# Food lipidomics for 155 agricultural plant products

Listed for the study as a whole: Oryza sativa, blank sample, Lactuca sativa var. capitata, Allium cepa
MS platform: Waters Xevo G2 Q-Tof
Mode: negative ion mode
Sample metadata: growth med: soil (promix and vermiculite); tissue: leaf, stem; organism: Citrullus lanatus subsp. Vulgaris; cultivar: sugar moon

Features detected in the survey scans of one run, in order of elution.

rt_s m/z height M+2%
198 197.8075 6.3e2 -
199 665.4129 7.0e2 -
199 816.5261 4.6e2 -
200 695.4682 3.1e2 -
200 634.4395 6.7e2 -
200 219.8410 3.3e2 -
200 536.3738 1.9e2 -
201 928.6054 2.4e2 -
201 691.4379 2.3e2 -
201 144.8835 2.1e2 -
202 614.4073 7.1e2 -
202 739.4583 3.8e2 -
202 825.5634 3.5e2 -
202 715.4627 2.5e2 -
202 937.6353 2.0e2 -
202 886.5888 5.5e2 -
202 1144.6476 2.8e2 -
202 1081.5503 2.6e2 -
203 957.5424 7.3e2 -
203 728.4851 3.8e2 -
203 959.5494 3.0e2 -
204 148.0513 3.4e2 -
204 924.4855 2.3e2 -
204 1019.5384 2.0e2 -
205 320.7106 4.4e2 -
205 953.5390 3.4e2 -
205 887.5886 3.1e2 -
205 123.0553 2.0e2 -
206 814.5707 2.1e2 -
207 195.8119 5.4e2 -
207 1069.5449 4.6e2 -
207 670.4518 4.2e2 -
207 693.4615 3.7e2 -
207 1023.5594 3.1e2 -
207 199.8097 3.0e2 -
207 125.0356 2.3e2 -
207 121.0387 2.2e2 -
207 173.1198 2.1e2 -
207 669.4605 6.0e2 -
207 199.8049 4.3e2 -
207 322.7198 3.2e2 -
207 136.0507 3.0e2 -
207 722.4836 2.5e2 -
207 791.4902 2.4e2 -
208 980.5701 4.5e2 -
208 830.5218 3.7e2 -
208 843.4980 2.9e2 -
208 835.5755 2.3e2 -
208 131.0342 2.3e2 -
208 948.5356 4.4e2 -
208 664.4890 3.9e2 -
208 567.4292 2.6e2 -
208 1051.5443 2.3e2 -
208 730.5077 7.3e2 -
208 979.5780 4.0e2 -
208 888.6031 3.5e2 -
208 101.9329 2.5e2 -
208 646.4865 2.3e2 -
208 996.5464 1.9e2 -
208 807.4880 4.4e2 -
208 671.4590 4.3e2 -
208 720.4759 4.2e2 -
208 695.4733 2.8e2 -
208 672.4777 2.7e2 -
209 761.5021 7.3e2 -
209 644.4663 5.7e2 -
209 144.8798 3.0e2 -
209 142.8810 2.4e2 -
209 808.4947 4.7e2 -
212 973.5595 6.4e2 -
216 144.8819 3.1e2 -
219 684.4567 3.3e2 -
221 764.5157 6.3e2 -
221 885.3590 3.8e2 -
222 671.4639 2.3e2 -
224 799.5395 6.9e2 -
224 322.7197 2.1e2 -
229 1558.1032 3.1e2 -
231 1581.0244 5.8e2 -
233 697.4840 3.5e2 -
235 124.0535 2.3e2 -
238 804.5515 2.3e2 -
238 134.0376 2.0e2 -
240 1436.0217 7.2e2 -
240 1478.0173 3.3e2 -
242 767.5342 6.2e2 -
242 1517.0699 2.8e2 -
242 772.5200 2.7e2 -
244 1488.0362 4.4e2 -
245 916.6073 6.8e2 -
245 979.5904 5.2e2 -
245 756.4953 2.2e2 -
247 766.5378 4.3e2 -
247 817.5294 4.2e2 -
247 866.5661 3.5e2 -
247 843.5651 2.4e2 -
248 299.1992 2.4e2 -
248 818.5791 2.2e2 -
249 790.5128 6.7e2 -
249 792.5311 5.4e2 -
249 1439.0389 3.8e2 -
249 842.5750 3.4e2 -
249 967.5044 3.3e2 -
249 795.5594 2.8e2 -
249 853.5677 2.4e2 -
249 124.0499 2.2e2 -
250 726.5042 6.4e2 -
251 1460.0361 3.8e2 -
253 838.5627 2.8e2 -
255 1004.6227 4.2e2 -
256 954.5811 2.3e2 -
258 320.7168 2.5e2 -
258 683.4704 1.9e2 -
259 1533.1104 7.0e2 -
259 851.4602 6.1e2 -
259 980.6081 3.0e2 -
259 1531.1333 2.6e2 -
260 1495.1187 3.2e2 -
260 1586.1423 2.2e2 -
261 109.0407 7.2e2 -
261 769.5554 2.3e2 -
261 983.4918 2.1e2 -
261 933.6554 2.0e2 -
263 778.5539 5.9e2 -
265 854.5928 7.3e2 -
265 837.5768 6.2e2 -
265 843.5849 5.1e2 -
265 842.5955 4.7e2 -
265 872.5796 3.3e2 -
265 867.5912 3.2e2 -
265 136.0505 3.1e2 -
265 693.4547 2.8e2 -
266 838.5643 6.6e2 -
267 1595.0272 5.3e2 -
267 144.8830 3.2e2 -
268 180.8418 6.3e2 -
268 983.5180 5.7e2 -
268 945.4984 5.3e2 -
268 671.4568 5.3e2 -
268 981.5241 4.0e2 -
268 1016.5564 3.1e2 -
270 1051.4335 7.2e2 -
270 996.5159 4.0e2 -
270 1088.3644 3.8e2 -
270 1047.5274 2.8e2 -
270 134.8923 2.6e2 -
270 976.5269 2.3e2 -
272 1018.5442 5.8e2 -
272 1070.5685 3.1e2 -
272 221.8445 3.0e2 -
272 1064.5216 2.9e2 -
272 1031.5591 2.7e2 -
272 1035.5084 4.3e2 -
272 1094.4025 4.3e2 -
272 142.8853 2.2e2 -
273 946.6705 5.7e2 -
273 975.5316 3.7e2 -
273 1050.5636 2.5e2 87
274 794.5438 2.7e2 -
275 1011.5426 5.1e2 -
275 801.5476 4.2e2 -
277 803.5575 6.7e2 -
277 1530.1287 3.4e2 -
277 659.4825 3.2e2 -
278 1528.1231 7.1e2 -
278 584.5230 7.0e2 -
278 180.8429 6.6e2 -
278 739.5299 4.4e2 -
278 693.4409 2.6e2 -
280 814.5673 3.6e2 -
280 858.6096 2.1e2 -
280 823.5548 2.6e2 -
280 883.5530 2.4e2 -
280 945.5910 1.9e2 -
281 800.5459 6.3e2 -
281 944.5581 5.4e2 -
281 898.5932 3.2e2 -
281 793.5539 2.7e2 -
281 849.5838 2.1e2 -
282 934.5064 5.1e2 -
282 598.5173 4.8e2 -
282 367.3589 4.4e2 -
282 992.6728 3.0e2 -
282 144.8825 2.7e2 -
282 857.6013 2.7e2 -
283 1532.1411 4.8e2 -
283 991.6554 4.1e2 -
283 935.4902 3.6e2 -
283 134.0355 2.4e2 -
283 992.6425 2.4e2 -
284 933.5138 6.4e2 -
284 1018.5361 5.6e2 -
284 1011.5286 5.5e2 -
284 1004.5091 4.3e2 -
284 869.5348 3.0e2 -
285 1001.5461 7.2e2 -
285 1013.5422 6.8e2 -
285 996.5096 6.0e2 -
285 1019.5225 5.7e2 -
285 1005.5246 4.9e2 -
